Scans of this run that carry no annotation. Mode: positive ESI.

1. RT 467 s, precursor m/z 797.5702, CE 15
129.102 100
226.117 22
433.205 48
434.208 43
707.359 26
730.506 27
741.337 21
780.951 22
782.347 20
783.716 24
784.062 32
784.707 20
784.850 22
786.222 20
787.648 22
788.746 22
789.385 26
789.502 23
789.600 21
790.394 22
792.000 22
792.108 30
792.575 24
792.871 22
794.568 20
794.907 21
795.734 29
796.023 24

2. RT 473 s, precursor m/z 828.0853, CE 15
129.103 20
185.090 4
212.103 6
226.119 5
240.133 6
519.259 4
724.190 4
745.375 4
762.593 7
774.140 8
789.012 5
798.397 4
804.907 5
810.406 4
812.758 4
821.081 5
821.357 4
824.583 4
824.880 4
824.920 10
825.078 7
825.415 17
825.434 4
826.168 8
826.401 4
826.433 8
828.081 100
828.097 37

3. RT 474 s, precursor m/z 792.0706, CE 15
120.081 20
129.102 82
183.152 21
199.074 25
213.089 20
703.297 23
705.359 23
742.930 23
746.217 27
758.674 24
761.916 22
767.560 27
773.724 26
774.148 45
778.097 25
782.042 30
782.456 26
783.176 22
788.898 52
789.062 40
789.229 21
789.577 25
789.821 24
790.246 24
790.389 38
792.073 100

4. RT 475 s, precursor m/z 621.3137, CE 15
110.072 30
129.102 100
141.068 28
181.097 28
195.114 32
205.098 24
213.090 41
223.109 24
240.098 31
240.131 32
250.120 25
491.758 38
501.266 32
533.979 25
553.506 25
555.276 27
566.298 31
566.801 25
587.284 25
591.540 35
597.772 26
604.812 42
605.285 26
610.933 37
612.635 70
617.357 26
619.328 27
621.305 24

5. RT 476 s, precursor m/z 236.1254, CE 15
107.089 13
116.050 12
130.063 16
132.905 70
133.912 24
134.108 21
134.900 13
136.904 8
137.878 11
138.047 14
146.099 12
149.909 24
150.911 21
152.087 13
154.908 14
167.915 37
169.076 10
170.073 27
176.899 26
180.027 20
180.946 10
187.829 13
218.034 29
220.176 15
236.127 100

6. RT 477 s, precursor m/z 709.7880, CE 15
129.102 100
155.081 26
183.077 26
185.092 40
195.111 29
313.318 27
396.228 49
602.311 30
606.961 34
608.877 29
613.115 28
629.763 28
646.775 25
655.792 86
656.148 26
663.340 32
663.702 26
665.814 35
675.862 28
679.280 28
681.342 43
700.921 30
701.140 28
703.367 27
703.794 62
704.278 36
704.306 41
704.779 51

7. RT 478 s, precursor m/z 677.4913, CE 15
120.081 27
129.102 100
141.067 19
226.120 19
479.209 19
610.662 21
616.386 24
624.276 17
625.303 18
635.326 17
635.516 25
655.539 37
655.735 24
655.945 53
655.964 19
657.022 19
661.523 27
661.535 19
665.047 20
665.662 29
667.787 19
668.200 27
669.733 17
672.288 19
674.190 18
675.326 17
675.484 24
677.491 65

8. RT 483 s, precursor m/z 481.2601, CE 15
481.260 100

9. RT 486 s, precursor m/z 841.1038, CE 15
129.102 63
155.081 47
417.214 34
437.204 33
699.336 37
708.374 46
708.390 62
708.881 33
739.969 37
762.375 42
766.771 40
775.923 36
786.051 36
787.796 47
791.763 38
792.422 51
792.436 40
793.456 47
803.400 36
803.997 34
810.578 33
815.922 38
816.990 51
819.261 50
824.090 56
824.444 100
833.415 48
841.099 50

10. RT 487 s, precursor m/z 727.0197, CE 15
114.055 65
129.103 100
155.081 35
172.106 67
173.091 35
203.103 38
203.150 37
212.102 50
229.079 40
256.089 41
472.165 90
543.201 35
585.307 35
616.531 40
620.848 56
621.351 42
624.014 41
633.314 81
655.539 87
655.946 71
656.135 57
686.821 40
696.082 44
701.938 35
704.372 46
714.974 45
718.489 42
721.017 36

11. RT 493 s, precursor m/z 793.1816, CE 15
127.049 25
129.101 100
169.097 46
199.070 25
213.090 30
227.065 67
240.134 30
241.084 50
246.076 33
316.103 26
316.115 44
416.771 26
425.128 27
473.200 27
486.211 28
650.329 34
655.828 25
668.723 28
668.784 37
707.909 31
719.760 28
740.359 55
742.068 30
743.872 28
760.909 26
781.690 29
789.434 32
789.573 54

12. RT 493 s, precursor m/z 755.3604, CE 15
102.054 44
129.066 33
129.102 100
133.062 37
167.083 38
226.118 33
240.133 74
240.140 33
245.075 54
316.113 53
458.277 34
537.479 32
567.285 41
621.828 32
648.325 35
693.398 33
711.606 41
714.396 51
721.968 37
737.141 44
740.016 31
747.876 35
748.636 36
750.761 34
750.797 37
751.053 48
753.667 45
755.365 63

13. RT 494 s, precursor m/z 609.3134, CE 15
102.056 36
110.069 80
120.080 100
129.103 57
136.078 73
159.113 91
181.098 70
197.130 37
197.166 37
210.093 41
214.121 41
231.041 45
241.066 39
405.052 45
442.226 36
479.244 51
499.220 43
546.558 44
550.348 35
556.297 39
561.740 48
567.276 51
572.568 37
576.007 52
578.724 40
581.714 53
583.283 37
603.333 35

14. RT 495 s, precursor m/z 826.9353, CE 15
129.102 69
167.078 57
212.106 86
555.547 60
568.693 62
717.372 60
746.559 62
752.987 58
758.674 70
764.355 58
768.352 60
774.182 69
778.590 64
782.822 58
785.592 64
786.373 68
798.892 100
799.068 86
801.633 58
805.065 58
807.058 73
809.216 71
810.756 68
816.704 60
816.834 58
819.701 76
820.343 88
826.937 56

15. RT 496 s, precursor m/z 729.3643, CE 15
110.072 75
120.081 54
129.099 89
129.104 100
136.076 49
282.175 55
399.847 49
551.601 53
607.906 50
617.725 55
618.256 49
619.024 53
630.651 52
660.808 56
663.310 50
664.083 62
673.293 59
678.907 72
694.842 49
703.302 57
707.623 57
707.891 69
710.593 54
717.111 51
717.694 59
723.974 55
726.745 55
729.360 55

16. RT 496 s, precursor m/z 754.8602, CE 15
129.102 76
130.051 37
157.097 40
169.098 67
225.095 34
272.159 61
316.109 33
467.260 75
504.282 36
599.590 36
637.650 52
661.641 33
685.033 36
686.090 34
686.888 32
700.069 33
707.490 33
711.584 36
717.299 39
725.555 51
733.601 35
734.095 39
735.968 39
743.897 35
747.616 38
750.342 34
751.577 53
754.855 100

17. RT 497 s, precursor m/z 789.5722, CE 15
155.117 30
169.135 35
211.075 30
316.116 100
362.224 28
391.208 31
403.226 34
463.755 34
664.855 33
701.938 31
720.089 30
730.279 30
734.338 56
734.668 44
739.747 32
740.890 32
743.017 35
746.944 36
752.156 36
764.788 30
769.877 39
772.796 30
772.920 44
773.373 30
783.392 31
784.915 30
785.868 32
785.907 38

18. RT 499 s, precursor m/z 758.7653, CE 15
112.042 48
129.103 100
143.118 70
169.097 54
195.112 48
268.088 49
618.516 52
631.782 52
641.885 62
644.279 50
647.339 67
670.638 50
677.965 58
697.734 53
699.526 49
701.255 70
705.700 60
715.804 62
716.024 62
722.966 64
723.496 52
724.385 58
725.060 53
736.671 66
738.962 55
742.350 64
748.278 70
754.029 53

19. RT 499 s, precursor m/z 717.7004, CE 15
110.075 9
129.103 24
136.077 15
226.117 14
351.141 8
503.242 8
503.262 8
531.812 10
535.249 9
622.307 10
635.075 11
635.323 10
648.005 15
649.640 10
653.747 11
658.318 9
665.515 9
687.902 11
689.932 9
691.352 10
694.353 9
695.375 8
695.989 10
697.146 8
703.628 16
709.404 10
712.032 18
717.703 100

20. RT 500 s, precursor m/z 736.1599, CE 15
110.070 45
129.103 100
136.076 65
169.097 54
185.094 47
199.073 53
237.887 53
342.141 54
471.691 68
496.166 51
519.218 55
556.268 50
579.317 44
640.300 68
657.374 49
667.824 63
669.628 61
670.099 59
680.669 57
700.862 46
706.003 61
713.353 62
728.804 61
728.972 59
730.360 72
731.590 57
731.874 66
734.356 52

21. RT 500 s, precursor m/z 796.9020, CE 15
129.101 32
216.094 17
240.134 14
240.152 15
254.108 14
319.897 29
399.665 14
505.270 14
517.218 14
627.979 14
649.556 22
673.360 14
700.920 15
721.621 18
733.737 14
742.299 19
747.739 14
754.357 19
764.367 19
768.871 14
774.346 17
789.856 16
791.382 15
791.895 14
793.706 18
794.353 19
796.897 100
796.913 98

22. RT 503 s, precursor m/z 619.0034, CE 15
102.057 12
110.071 22
112.087 15
114.127 21
120.080 20
126.026 11
126.055 11
129.102 15
132.870 12
136.077 15
266.890 20
329.071 11
432.833 11
468.271 12
496.248 12
539.844 13
553.984 11
554.720 17
567.913 11
579.933 16
593.306 10
596.847 13
604.644 12
610.313 26
613.316 33
615.520 14
618.998 100
619.011 78

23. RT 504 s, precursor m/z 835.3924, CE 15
110.071 33
129.102 26
361.254 23
469.722 21
747.704 21
771.109 32
772.577 22
772.862 21
778.053 50
778.383 33
778.725 64
778.747 27
779.051 37
779.853 32
786.178 22
794.414 21
805.360 29
810.640 35
811.713 22
823.111 24
826.321 42
828.724 23
830.059 21
830.092 34
830.752 23
831.608 26
832.328 23
835.394 100

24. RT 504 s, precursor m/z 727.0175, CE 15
110.071 47
113.070 35
114.056 48
127.086 45
129.101 34
172.108 33
203.070 37
203.103 42
231.062 68
344.105 92
355.129 34
415.143 99
454.157 34
464.260 44
472.166 100
543.205 50
544.206 32
595.621 34
657.984 36
677.872 48
691.708 35
707.314 37
712.334 35
721.012 33
721.348 84
722.010 54
722.270 32
722.331 54

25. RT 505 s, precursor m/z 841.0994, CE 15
126.055 32
129.103 90
155.083 41
169.099 41
181.062 35
417.210 47
420.192 32
612.073 44
731.360 46
733.512 36
747.679 38
780.885 100
782.419 36
784.504 32
786.226 48
790.001 31
793.662 43
798.388 37
809.907 38
812.704 32
825.427 58
827.832 35
832.355 34
833.379 55
833.723 49
836.742 33
839.421 47
841.099 49

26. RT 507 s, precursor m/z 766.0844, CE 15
110.069 31
115.087 48
129.103 100
136.076 37
195.076 31
195.113 37
226.118 56
266.150 48
528.303 31
551.326 31
635.306 36
643.352 34
676.997 34
690.878 46
706.624 43
711.388 30
720.944 32
727.792 32
737.686 31
738.425 53
738.911 35
745.374 36
752.363 33
753.835 32
761.130 42
762.359 39
762.997 29
766.075 40

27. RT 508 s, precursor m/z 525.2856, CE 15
136.063 1
525.286 100

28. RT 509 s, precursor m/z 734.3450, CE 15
120.081 28
129.102 24
552.245 19
589.796 22
598.006 21
598.986 24
604.202 21
615.098 28
644.594 19
668.322 24
669.493 21
676.849 31
682.008 20
685.375 25
686.759 32
695.356 19
705.402 19
710.552 20
713.134 26
714.281 21
714.920 33
717.723 21
721.839 30
724.681 22
725.670 22
727.617 23
729.319 20
734.352 100

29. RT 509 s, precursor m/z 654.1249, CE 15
110.073 71
120.080 75
129.101 54
207.112 46
331.386 50
369.145 57
389.397 63
476.243 88
525.591 62
547.930 65
587.005 48
590.924 66
600.299 62
611.927 100
614.278 54
617.088 52
618.610 63
628.297 61
632.082 49
633.143 63
639.298 51
639.572 56
639.793 51
640.620 51
643.009 65
643.629 56
644.060 52
651.380 48

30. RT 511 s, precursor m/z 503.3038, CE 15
101.071 34
103.052 34
110.072 53
111.024 40
114.926 33
120.082 100
129.103 70
133.088 81
183.147 41
189.010 40
243.117 52
244.095 31
251.112 50
252.136 43
260.164 31
268.145 43
274.115 39
286.124 35
332.982 32
357.239 31
404.187 35
412.220 32
435.292 48
441.145 34
461.271 59
481.244 37
485.280 48
503.301 31

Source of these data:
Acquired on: Waters SYNAPT G2-S
